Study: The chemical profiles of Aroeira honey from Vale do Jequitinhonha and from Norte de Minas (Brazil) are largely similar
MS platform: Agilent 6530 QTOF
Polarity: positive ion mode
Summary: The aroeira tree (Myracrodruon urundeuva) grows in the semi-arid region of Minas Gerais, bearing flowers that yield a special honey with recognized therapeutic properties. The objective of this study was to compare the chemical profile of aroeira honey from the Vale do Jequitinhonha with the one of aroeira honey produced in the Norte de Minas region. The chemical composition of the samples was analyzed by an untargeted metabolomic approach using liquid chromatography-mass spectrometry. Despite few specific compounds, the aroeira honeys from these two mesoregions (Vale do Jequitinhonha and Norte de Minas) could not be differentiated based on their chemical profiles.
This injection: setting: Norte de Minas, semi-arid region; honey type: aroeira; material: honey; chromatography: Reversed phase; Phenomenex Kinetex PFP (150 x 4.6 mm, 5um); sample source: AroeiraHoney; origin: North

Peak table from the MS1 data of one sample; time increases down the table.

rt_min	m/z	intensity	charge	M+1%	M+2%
9.38	359.132	3.6e3	-	-	-
9.38	286.202	2.6e3	1	28	-
9.38	109.028	1.5e3	-	-	-
9.38	226.112	1.2e3	-	-	-
9.38	207.029	1.1e3	-	-	-
9.39	371.167	2.6e3	-	-	-
9.39	360.132	1.7e3	-	-	-
9.39	144.174	1.3e3	-	-	-
9.39	399.126	1.3e3	-	-	-
9.39	425.158	1.2e3	-	-	-
9.39	375.159	1.1e3	-	-	-
9.39	151.074	1.1e3	-	-	-
9.39	276.956	1.1e3	-	-	-
9.40	121.051	3.9e3	-	-	-
9.40	317.157	1.4e3	-	-	-
9.40	150.091	1.4e3	-	-	-
9.40	162.113	1.1e3	-	-	-
9.41	118.918	2.5e3	-	-	-
9.41	161.059	1.6e3	-	-	-
9.41	345.151	2.2e3	-	-	-
9.41	139.075	1.7e3	-	-	-
9.41	273.181	1.5e3	-	-	-
9.42	273.124	5.2e3	1	21	-
9.42	371.227	3.1e3	-	-	-
9.43	463.170	1.9e3	-	-	-
9.43	343.134	1.8e3	-	-	-
9.43	335.159	1.4e3	-	-	-
9.43	174.053	1.1e3	-	-	-
9.45	315.149	1.7e3	-	-	-
9.45	123.095	1.4e3	-	-	-
9.45	367.128	1.1e3	-	-	-
9.46	123.099	2.3e3	-	-	-
9.46	270.088	2.0e3	-	-	-
9.46	393.297	1.7e3	-	-	-
9.46	183.092	1.5e3	-	-	-
9.46	274.097	1.3e3	-	-	-
9.46	215.125	4.6e3	-	-	-
9.46	305.154	1.3e3	-	-	-
9.46	197.012	1.2e3	-	-	-
9.46	179.070	1.1e3	-	-	-
